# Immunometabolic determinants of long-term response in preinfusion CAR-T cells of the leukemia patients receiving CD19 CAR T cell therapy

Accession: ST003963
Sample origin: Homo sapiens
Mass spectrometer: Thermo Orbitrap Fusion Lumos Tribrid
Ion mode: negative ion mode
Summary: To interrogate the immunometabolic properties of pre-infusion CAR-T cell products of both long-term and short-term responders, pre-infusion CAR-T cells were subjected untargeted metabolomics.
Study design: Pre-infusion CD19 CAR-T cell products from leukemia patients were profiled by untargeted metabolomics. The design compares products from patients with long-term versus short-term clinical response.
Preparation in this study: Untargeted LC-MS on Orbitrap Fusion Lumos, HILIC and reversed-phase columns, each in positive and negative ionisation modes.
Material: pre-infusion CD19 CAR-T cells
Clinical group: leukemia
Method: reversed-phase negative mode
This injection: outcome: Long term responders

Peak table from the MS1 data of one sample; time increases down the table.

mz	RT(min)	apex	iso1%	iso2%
583.002	8.66	1.2e5	-	-
593.006	8.66	1.2e5	-	-
581.005	8.66	1.2e5	-	-
647.053	8.66	1.1e5	-	-
268.986	8.66	8.1e4	-	-
416.981	8.66	7.0e4	-	-
353.024	8.66	6.4e4	-	-
389.023	8.67	9.1e4	-	-
472.986	8.68	1.2e5	-	-
438.983	8.68	8.2e4	-	-
669.019	8.68	7.6e4	-	-
625.052	8.69	1.0e5	-	-
240.065	8.69	1.0e5	-	-
178.994	8.70	7.6e4	-	-
583.021	8.71	1.1e5	-	-
500.279	8.72	1.6e5	-	-
595.041	8.72	1.0e5	-	-
526.295	8.73	2.0e5	-	-
601.031	8.73	1.8e5	-	-
596.998	8.73	7.5e4	-	-
202.109	8.74	2.2e5	-	-
711.028	8.74	7.9e4	-	-
830.594	8.75	1.7e5	51	-
828.575	8.75	1.6e5	-	-
575.015	8.75	1.4e5	-	-
852.576	8.75	1.1e5	-	-
645.038	8.75	1.0e5	-	-
637.011	8.75	9.9e4	-	-
192.990	8.75	9.1e4	-	-
627.008	8.75	8.9e4	-	-
649.034	8.75	8.8e4	-	-
565.031	8.75	8.5e4	-	-
327.008	8.75	7.9e4	-	-
282.982	8.75	7.9e4	-	-
625.011	8.75	7.5e4	-	-
531.009	8.76	1.9e5	-	-
603.028	8.76	1.0e5	-	-
851.566	8.76	9.0e4	-	-
597.019	8.77	1.8e5	-	-
679.023	8.77	1.2e5	-	-
665.044	8.77	1.2e5	-	-
366.984	8.77	7.7e4	-	-
530.990	8.77	7.0e4	-	-
231.006	8.77	7.0e4	-	-
576.992	8.77	6.8e4	-	-
537.018	8.78	2.6e5	-	-
827.566	8.78	2.3e5	-	-
583.041	8.78	2.0e5	-	-
587.015	8.78	1.9e5	-	-
605.005	8.78	1.3e5	-	-
575.034	8.78	1.1e5	-	-
595.022	8.78	1.1e5	-	-
802.563	8.78	1.1e5	-	-
593.005	8.78	1.1e5	-	-
496.987	8.78	1.1e5	-	-
609.038	8.78	1.0e5	-	-
560.999	8.78	1.0e5	-	-
623.015	8.78	9.9e4	-	-
242.987	8.78	9.7e4	-	-
428.981	8.78	9.6e4	-	-
391.020	8.78	9.3e4	-	-
254.987	8.78	9.0e4	-	-
208.984	8.78	9.0e4	-	-
707.055	8.78	8.7e4	-	-
508.986	8.78	8.7e4	-	-
232.985	8.78	8.0e4	-	-
520.986	8.78	7.4e4	-	-
244.984	8.78	7.1e4	-	-
525.056	8.78	6.6e4	-	-
202.112	8.79	2.5e5	-	-
647.016	8.79	9.7e4	-	-
255.006	8.80	1.0e5	-	-
395.033	8.80	7.2e4	-	-
493.050	8.80	7.2e4	-	-
202.116	8.81	2.5e5	-	-
202.031	8.81	2.1e5	-	-
202.038	8.81	1.7e5	-	-
651.028	8.82	1.6e5	-	-
633.038	8.82	1.4e5	-	-
693.038	8.82	1.3e5	-	-
675.048	8.82	1.3e5	-	-
572.999	8.82	1.2e5	-	-
635.015	8.82	1.1e5	-	-
528.993	8.82	1.1e5	-	-
569.005	8.82	1.1e5	-	-
617.025	8.82	1.1e5	-	-
484.987	8.82	1.0e5	-	-
783.568	8.82	9.3e4	-	-
725.045	8.82	9.2e4	-	-
238.995	8.82	8.3e4	-	-
319.020	8.82	8.1e4	-	-
629.063	8.82	8.0e4	-	-
603.048	8.82	7.7e4	-	-
441.037	8.82	7.3e4	-	-
542.990	8.82	7.2e4	-	-
327.255	8.85	2.6e5	-	-
146.924	8.85	1.2e5	-	-
378.984	8.85	5.8e4	-	-
192.930	8.86	1.6e5	-	-
657.057	8.86	8.7e4	-	-
